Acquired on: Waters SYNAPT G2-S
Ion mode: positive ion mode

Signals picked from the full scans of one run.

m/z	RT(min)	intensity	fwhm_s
141.018	3.21	4.0e2	20
386.150	3.27	1.0e3	36
293.138	3.35	1.8e3	35
279.120	3.35	1.1e3	65
374.251	3.35	9.6e2	28
303.079	3.35	8.2e2	28
201.125	3.35	7.5e2	57
275.127	3.35	7.1e2	57
123.117	3.35	3.6e2	23
231.099	3.41	1.8e3	16
319.114	3.41	7.8e2	25
191.940	3.41	7.2e2	84
353.121	3.41	3.9e2	20
229.140	3.46	1.7e3	25
277.104	3.46	1.4e3	36
320.149	3.46	6.7e2	25
210.114	3.46	6.4e2	45
279.156	3.46	6.1e2	40
218.081	3.46	4.4e2	16
295.094	3.54	1.1e3	20
223.060	3.54	7.6e2	36
315.085	3.54	3.0e2	25
209.079	3.60	1.9e3	25
448.250	3.60	1.1e3	28
153.068	3.60	1.0e3	85
271.151	3.60	8.9e2	60
114.971	3.60	8.8e2	155
431.091	3.60	4.6e2	65
330.134	3.60	4.0e2	32
299.090	3.60	3.8e2	45
219.064	3.68	1.3e3	41
129.066	3.68	1.3e3	16
164.070	3.68	9.4e2	21
163.111	3.68	6.2e2	52
519.217	3.68	5.7e2	32
285.128	3.68	5.4e2	32
171.100	3.68	4.5e2	56
316.211	3.74	1.9e3	33
126.971	3.74	1.2e3	222
167.071	3.74	8.8e2	23
